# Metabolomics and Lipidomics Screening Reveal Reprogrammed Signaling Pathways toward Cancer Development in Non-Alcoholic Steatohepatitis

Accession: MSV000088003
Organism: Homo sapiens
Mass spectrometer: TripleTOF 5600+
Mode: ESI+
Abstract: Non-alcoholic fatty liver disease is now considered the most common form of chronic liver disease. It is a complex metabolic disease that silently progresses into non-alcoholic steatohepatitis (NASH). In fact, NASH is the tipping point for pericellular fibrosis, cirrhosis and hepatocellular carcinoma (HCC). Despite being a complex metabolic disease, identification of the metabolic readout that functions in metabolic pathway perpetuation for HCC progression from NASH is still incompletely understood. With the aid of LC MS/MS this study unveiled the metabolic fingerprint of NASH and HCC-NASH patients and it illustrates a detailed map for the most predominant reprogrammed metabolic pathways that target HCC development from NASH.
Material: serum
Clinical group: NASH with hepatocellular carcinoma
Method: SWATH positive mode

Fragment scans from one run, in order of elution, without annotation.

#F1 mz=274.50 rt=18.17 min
57.070 (4), 95.087 (5), 149.024 (100), 150.027 (13), 191.085 (7), 205.088 (6), 253.218 (4), 256.299 (11), 270.316 (7)

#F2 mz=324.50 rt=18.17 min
81.071 (13), 91.055 (12), 106.085 (21), 107.085 (11), 112.896 (15), 119.087 (14), 121.101 (14), 123.115 (12), 133.096 (20), 147.082 (82), 195.133 (12), 233.191 (12), 251.203 (21), 255.230 (20), 259.168 (16), 261.189 (12), 277.213 (16), 279.195 (86), 280.204 (14), 291.242 (22), 295.226 (25), 297.233 (13), 301.211 (13), 304.300 (100), 305.307 (22), 309.195 (27), 309.250 (13), 311.226 (24), 312.254 (12), 313.237 (13), 315.262 (12), 316.287 (74), 317.117 (21), 317.288 (18), 321.145 (13), 321.252 (19)

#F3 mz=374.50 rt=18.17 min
112.897 (15), 119.051 (17), 133.098 (22), 147.079 (24), 149.024 (100), 161.134 (14), 171.117 (14), 219.103 (27), 249.186 (15), 253.192 (16), 263.204 (15), 272.173 (14), 275.218 (14), 279.233 (20), 303.232 (23), 321.250 (17), 331.227 (14), 335.283 (31), 337.314 (20), 339.242 (18), 341.245 (21), 351.198 (16), 351.272 (24), 354.248 (35), 355.069 (24), 355.246 (25), 357.202 (16), 357.286 (17), 363.253 (32), 365.205 (14), 366.285 (22), 367.231 (15), 370.293 (15), 371.109 (19), 371.240 (19), 371.317 (22)

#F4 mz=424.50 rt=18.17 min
133.088 (17), 151.103 (13), 173.129 (13), 185.120 (16), 279.231 (100), 280.235 (27), 315.243 (12), 345.257 (12), 373.272 (16), 377.292 (10), 389.272 (14), 391.284 (14), 395.297 (22), 401.307 (16), 401.342 (12), 405.275 (10), 407.277 (32), 407.329 (20), 408.280 (17), 409.299 (24), 410.303 (34), 411.314 (27), 412.334 (20), 413.207 (12), 413.307 (32), 414.290 (15), 415.293 (19), 417.300 (13), 419.315 (12), 420.250 (10)

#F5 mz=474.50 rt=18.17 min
86.096 (28), 104.105 (88), 124.999 (43), 133.086 (15), 147.066 (13), 166.063 (27), 181.025 (48), 184.072 (100), 240.100 (49), 279.231 (42), 280.237 (15), 293.244 (19), 337.233 (15), 341.018 (36), 342.019 (13), 401.322 (21), 411.324 (16), 419.317 (14), 429.087 (21), 429.333 (41), 430.337 (14), 437.329 (41), 443.310 (13), 445.119 (28), 447.346 (40), 451.359 (49), 452.368 (13), 453.322 (13), 455.335 (19), 461.328 (13), 463.324 (20), 465.354 (25), 467.276 (34), 468.282 (12), 468.389 (27), 469.287 (14)

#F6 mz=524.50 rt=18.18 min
104.106 (11), 184.072 (36), 281.051 (7), 339.290 (4), 407.334 (6), 424.363 (4), 445.289 (9), 447.344 (5), 451.361 (9), 468.391 (13), 469.391 (4), 502.329 (6), 503.328 (5), 504.342 (16), 505.344 (10), 510.353 (11), 511.324 (8), 512.410 (7), 517.289 (4), 518.298 (20), 519.303 (11), 520.314 (16), 521.325 (16), 522.354 (100)

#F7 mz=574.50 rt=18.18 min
104.107 (7), 133.085 (7), 227.200 (15), 279.232 (5), 489.318 (38), 490.313 (13), 491.317 (7), 495.386 (17), 496.392 (5), 501.237 (18), 502.240 (8), 512.417 (43), 513.419 (12), 517.381 (7), 518.301 (6), 522.362 (5), 539.383 (9), 551.344 (5), 555.326 (17), 555.404 (15), 556.333 (7), 556.406 (10), 557.386 (15), 559.289 (9), 560.316 (100), 561.316 (48), 562.320 (25), 563.204 (21), 563.329 (14), 564.211 (5), 565.357 (6), 567.146 (12), 568.158 (6), 569.148 (6), 570.327 (5), 572.437 (38)

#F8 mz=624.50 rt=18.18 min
133.086 (11), 221.086 (20), 227.201 (53), 266.998 (11), 279.232 (12), 281.050 (17), 355.070 (63), 356.072 (27), 357.068 (14), 489.319 (18), 518.302 (12), 533.343 (66), 534.351 (16), 556.439 (13), 560.304 (19), 583.387 (18), 599.436 (19), 600.439 (26), 605.390 (16), 606.372 (17), 607.232 (87), 607.377 (12), 608.237 (27), 608.387 (14), 609.242 (43), 610.186 (98), 611.181 (67), 612.185 (32), 614.322 (17), 615.360 (13), 616.183 (47), 616.462 (100), 617.183 (24), 617.468 (28), 621.357 (99), 622.364 (38)

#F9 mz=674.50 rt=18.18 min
227.199 (16), 341.017 (12), 429.089 (11), 518.298 (12), 519.307 (6), 560.305 (7), 577.371 (7), 591.266 (9), 616.180 (9), 617.184 (8), 651.149 (6), 651.266 (33), 652.261 (20), 653.257 (16), 653.349 (8), 653.423 (9), 654.258 (7), 655.314 (14), 657.352 (9), 659.404 (7), 660.486 (54), 661.490 (40), 662.372 (10), 662.472 (11), 663.444 (9), 665.384 (100), 666.384 (23), 666.462 (8), 667.381 (15), 667.463 (8), 668.409 (7), 669.399 (8), 671.362 (9), 671.454 (18), 672.463 (13)

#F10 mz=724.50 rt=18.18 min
133.086 (8), 227.203 (8), 518.312 (5), 520.322 (7), 560.304 (11), 701.400 (11), 703.406 (5), 703.523 (7), 704.512 (35), 705.426 (5), 705.519 (14), 706.393 (6), 706.456 (5), 707.109 (7), 707.499 (5), 708.157 (8), 708.499 (6), 709.418 (100), 710.415 (31), 711.413 (12), 712.422 (9), 713.342 (11), 715.485 (24), 716.477 (7), 717.411 (8), 719.378 (6), 720.426 (6), 721.372 (5), 722.520 (4)

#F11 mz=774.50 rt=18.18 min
281.051 (7), 505.113 (7), 518.298 (10), 520.314 (7), 560.311 (11), 752.373 (12), 752.497 (7), 753.443 (100), 754.448 (44), 755.454 (25), 756.423 (14), 758.220 (27), 758.449 (8), 759.225 (20), 759.510 (13), 760.210 (16), 760.448 (8), 761.402 (7), 762.446 (9), 762.512 (7), 763.458 (7), 763.511 (7), 764.443 (6), 764.650 (7), 765.413 (11), 769.348 (7), 769.489 (13), 770.455 (19), 771.468 (12), 772.458 (15), 772.497 (7)

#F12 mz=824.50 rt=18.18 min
355.070 (25), 502.327 (26), 507.360 (17), 518.305 (49), 519.299 (33), 520.318 (33), 526.546 (19), 543.228 (24), 560.313 (34), 790.503 (23), 801.405 (21), 803.446 (28), 803.553 (26), 804.562 (73), 805.351 (19), 805.568 (24), 806.520 (23), 807.416 (19), 808.501 (26), 810.468 (19), 811.509 (41), 813.505 (37), 814.520 (24), 815.449 (31), 817.472 (96), 818.477 (34), 820.563 (100), 821.568 (42), 822.577 (36)

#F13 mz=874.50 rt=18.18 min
133.085 (5), 518.302 (14), 519.304 (5), 520.314 (5), 521.324 (4), 544.332 (7), 545.361 (4), 560.317 (10), 676.425 (7), 678.400 (4), 854.551 (5), 857.452 (5), 858.410 (4), 859.481 (5), 861.504 (100), 862.497 (48), 863.502 (24), 864.507 (8), 864.585 (11), 865.576 (6), 866.501 (7), 867.557 (12), 868.556 (4), 869.483 (5)

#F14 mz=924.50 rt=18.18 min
518.298 (18), 519.314 (6), 520.316 (7), 521.329 (6), 560.311 (16), 676.435 (5), 678.400 (4), 690.372 (4), 692.381 (10), 696.391 (9), 710.364 (4), 766.323 (5), 842.226 (4), 847.102 (4), 876.963 (6), 901.435 (6), 902.555 (7), 903.445 (7), 905.522 (100), 906.525 (49), 907.516 (17), 907.588 (4), 908.275 (7), 908.532 (10), 909.506 (7), 909.567 (7), 910.529 (7), 911.577 (6), 911.988 (7), 916.582 (8), 918.461 (8), 919.471 (5), 922.017 (14), 922.491 (8)

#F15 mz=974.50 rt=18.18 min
480.339 (26), 504.359 (22), 518.297 (95), 520.314 (46), 544.338 (29), 560.317 (63), 597.243 (24), 602.470 (23), 680.386 (24), 796.335 (27), 828.219 (28), 846.246 (28), 920.175 (26), 922.144 (30), 949.545 (26), 950.513 (25), 950.567 (43), 951.549 (100), 951.669 (25), 952.440 (28), 952.540 (26), 952.828 (25), 953.639 (30), 956.550 (40), 957.471 (23), 958.512 (25), 959.501 (30), 960.128 (57), 963.420 (27), 964.306 (54), 964.494 (23), 965.402 (27), 971.124 (27), 971.542 (42), 972.647 (84)

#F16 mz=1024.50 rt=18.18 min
112.896 (25), 518.308 (99), 519.303 (34), 520.326 (31), 521.301 (27), 522.350 (39), 544.339 (38), 547.206 (28), 560.315 (99), 561.314 (39), 562.320 (39), 605.312 (33), 615.198 (26), 620.464 (28), 944.182 (25), 954.193 (28), 972.180 (28), 1001.652 (33), 1002.697 (68), 1004.478 (36), 1006.925 (28), 1007.556 (38), 1009.955 (33), 1010.680 (69), 1011.496 (28), 1011.573 (55), 1012.585 (69), 1013.587 (28), 1014.678 (52), 1015.570 (100), 1016.650 (50), 1016.883 (38), 1017.371 (26), 1017.484 (33), 1017.704 (41), 1018.686 (52)

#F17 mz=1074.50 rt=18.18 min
501.236 (24), 518.300 (100), 519.306 (31), 520.318 (47), 522.345 (22), 544.207 (25), 560.316 (98), 561.314 (69), 591.280 (22), 607.238 (41), 926.271 (22), 960.150 (33), 1050.695 (39), 1051.196 (40), 1051.860 (39), 1053.671 (41), 1054.248 (23), 1055.552 (56), 1056.335 (23), 1056.449 (23), 1056.647 (31), 1058.514 (27), 1059.609 (35), 1061.619 (27), 1062.712 (27), 1063.572 (27), 1064.523 (23), 1064.663 (41), 1065.636 (47), 1066.571 (23), 1070.641 (27), 1071.494 (53), 1071.680 (24), 1072.538 (37), 1072.736 (35)

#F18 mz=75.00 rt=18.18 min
51.025 (5), 53.004 (13), 53.039 (8), 55.054 (6), 58.031 (5), 58.064 (5), 59.050 (100), 60.051 (5), 60.082 (8), 61.030 (6), 61.042 (6), 69.044 (22), 70.065 (7), 72.080 (4)

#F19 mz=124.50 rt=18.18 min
55.054 (7), 56.047 (4), 58.064 (49), 59.047 (29), 59.072 (17), 65.037 (18), 66.040 (4), 69.069 (4), 72.079 (15), 73.064 (23), 77.038 (8), 79.054 (5), 80.026 (5), 80.049 (4), 89.059 (7), 91.054 (11), 92.049 (5), 93.033 (5), 93.055 (9), 94.052 (7), 100.074 (5), 103.054 (9), 107.075 (9), 108.078 (11), 109.011 (4), 109.085 (8), 112.106 (5), 115.054 (11), 117.063 (6), 117.084 (5), 117.139 (4), 118.085 (100), 119.086 (13), 120.076 (6), 121.027 (17), 122.094 (18)

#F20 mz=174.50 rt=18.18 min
59.048 (13), 65.039 (11), 73.064 (20), 79.054 (12), 89.060 (16), 91.056 (11), 100.078 (11), 105.069 (18), 107.050 (16), 107.082 (15), 115.052 (22), 117.059 (16), 119.087 (11), 121.028 (11), 121.078 (10), 129.069 (12), 130.059 (13), 134.081 (12), 135.042 (29), 135.098 (33), 139.119 (13), 143.082 (12), 148.080 (11), 149.022 (69), 149.117 (15), 151.115 (17), 152.148 (16), 157.088 (15), 158.155 (100), 159.077 (10), 159.153 (15), 162.116 (30), 163.035 (15), 163.124 (27), 164.130 (21), 165.070 (22)

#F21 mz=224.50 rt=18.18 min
57.068 (22), 77.038 (13), 91.053 (21), 93.068 (18), 95.083 (18), 111.111 (13), 119.085 (14), 129.066 (23), 132.085 (13), 133.099 (14), 141.001 (12), 145.100 (15), 147.119 (13), 149.024 (100), 155.071 (13), 158.027 (14), 159.064 (33), 160.118 (15), 161.096 (19), 165.058 (16), 175.147 (19), 177.054 (19), 179.106 (18), 188.106 (19), 200.203 (12), 204.139 (39), 205.159 (97), 206.164 (26), 207.169 (23), 208.166 (13), 209.130 (12), 209.158 (12), 217.108 (18), 219.176 (22), 220.185 (28), 222.113 (13)

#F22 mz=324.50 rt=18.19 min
81.068 (16), 91.053 (18), 95.085 (17), 106.085 (23), 112.895 (29), 119.086 (18), 133.098 (20), 147.081 (95), 153.084 (15), 212.238 (16), 233.195 (18), 251.202 (21), 255.236 (18), 261.185 (20), 265.215 (16), 277.214 (20), 279.198 (100), 280.197 (14), 291.234 (19), 295.226 (21), 297.244 (19), 301.142 (15), 304.229 (15), 304.299 (97), 305.304 (25), 306.236 (20), 307.238 (15), 309.227 (24), 311.224 (29), 313.242 (15), 314.342 (15), 316.280 (61), 317.113 (24), 319.285 (14), 321.247 (28), 322.232 (15)

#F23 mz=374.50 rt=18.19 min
59.058 (16), 112.895 (15), 129.052 (18), 147.077 (35), 149.022 (100), 185.130 (16), 219.100 (36), 266.994 (16), 279.229 (31), 293.241 (17), 303.232 (20), 313.216 (16), 321.237 (30), 335.280 (24), 339.249 (29), 341.087 (15), 345.236 (16), 351.190 (29), 351.241 (17), 354.243 (43), 354.337 (19), 355.074 (37), 355.253 (22), 357.268 (30), 361.244 (24), 362.166 (15), 363.189 (17), 363.272 (49), 365.154 (18), 365.286 (21), 366.294 (26), 367.237 (32), 371.105 (19), 371.242 (19), 371.308 (22), 372.333 (16)

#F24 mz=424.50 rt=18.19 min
112.893 (9), 133.092 (13), 149.022 (9), 151.095 (10), 173.131 (11), 185.115 (10), 227.192 (9), 266.283 (11), 279.230 (100), 280.232 (20), 361.290 (10), 371.286 (9), 375.247 (14), 383.290 (9), 385.305 (12), 387.329 (11), 389.268 (13), 391.278 (11), 393.300 (9), 395.292 (20), 401.301 (16), 403.309 (9), 407.274 (30), 407.335 (12), 409.283 (17), 410.301 (28), 411.255 (9), 411.308 (20), 412.334 (16), 413.297 (14), 414.189 (9), 414.303 (11), 415.248 (14), 419.313 (14), 420.299 (13), 421.288 (13)

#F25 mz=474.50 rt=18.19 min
86.096 (30), 104.106 (100), 124.999 (36), 133.085 (18), 147.065 (14), 166.061 (23), 181.026 (49), 184.074 (73), 240.100 (37), 279.231 (54), 293.246 (28), 341.018 (50), 342.018 (16), 369.123 (15), 401.268 (16), 401.319 (19), 411.328 (22), 429.091 (26), 429.334 (54), 430.088 (19), 437.324 (45), 438.322 (22), 443.309 (27), 445.120 (45), 446.125 (24), 447.345 (69), 448.348 (16), 451.355 (79), 455.338 (24), 461.321 (28), 462.326 (16), 465.350 (39), 467.277 (61), 468.285 (20), 468.391 (35), 469.283 (15)

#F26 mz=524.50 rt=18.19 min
104.106 (10), 184.072 (38), 185.074 (4), 279.232 (4), 281.050 (11), 339.288 (6), 407.337 (6), 424.368 (5), 429.331 (4), 443.253 (4), 445.288 (9), 451.362 (9), 468.392 (16), 469.388 (5), 495.389 (6), 502.327 (8), 503.328 (5), 504.344 (15), 505.349 (10), 510.359 (14), 511.321 (11), 512.419 (6), 517.295 (6), 518.304 (24), 519.309 (10), 520.317 (14), 521.327 (20), 522.355 (100)

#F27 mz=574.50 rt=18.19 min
104.108 (10), 133.086 (8), 177.111 (7), 227.200 (19), 279.234 (7), 489.319 (39), 490.323 (11), 495.390 (24), 501.240 (23), 502.244 (7), 503.243 (8), 512.420 (44), 513.424 (20), 518.310 (9), 539.393 (10), 551.350 (8), 553.367 (9), 555.332 (16), 555.405 (13), 556.412 (16), 557.378 (12), 559.299 (9), 560.313 (100), 561.318 (50), 562.317 (16), 563.205 (23), 563.337 (12), 564.209 (7), 564.346 (10), 565.214 (7), 565.345 (9), 567.143 (10), 569.152 (11), 569.325 (8), 571.324 (7), 572.441 (47)

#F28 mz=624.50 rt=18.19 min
221.082 (21), 227.196 (46), 281.051 (14), 341.307 (17), 355.068 (65), 356.067 (24), 357.069 (17), 518.292 (16), 533.341 (61), 534.349 (19), 556.445 (24), 560.310 (17), 599.441 (13), 600.428 (35), 601.440 (20), 605.342 (14), 607.092 (15), 607.223 (70), 607.369 (19), 608.220 (19), 609.240 (21), 609.355 (21), 610.182 (100), 611.177 (61), 611.324 (14), 612.178 (51), 613.189 (25), 613.315 (14), 616.175 (21), 616.461 (88), 617.180 (18), 617.465 (40), 618.415 (21), 621.355 (86), 622.360 (38), 622.447 (14)

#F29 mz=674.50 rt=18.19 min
133.083 (7), 227.198 (15), 281.055 (7), 341.019 (9), 355.071 (9), 429.089 (14), 431.075 (8), 518.301 (8), 560.304 (8), 577.368 (13), 616.174 (13), 643.472 (12), 650.398 (17), 651.257 (53), 652.250 (18), 652.382 (8), 653.247 (16), 654.131 (7), 655.354 (8), 657.347 (10), 660.350 (7), 660.486 (64), 661.382 (8), 661.487 (20), 662.432 (9), 662.502 (7), 663.423 (11), 664.468 (11), 665.383 (100), 666.384 (40), 667.389 (20), 670.371 (7), 671.311 (7), 671.455 (23), 672.465 (14)

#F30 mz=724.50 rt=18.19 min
177.112 (5), 227.202 (11), 518.308 (8), 560.312 (8), 701.350 (5), 701.414 (5), 703.422 (11), 703.469 (5), 704.518 (27), 705.526 (17), 706.521 (5), 707.363 (7), 707.443 (5), 708.480 (5), 709.333 (5), 709.414 (100), 710.409 (38), 711.411 (25), 712.442 (5), 713.436 (9), 714.433 (8), 715.492 (14), 716.488 (13), 717.352 (6), 718.397 (5), 719.427 (6), 722.506 (6)
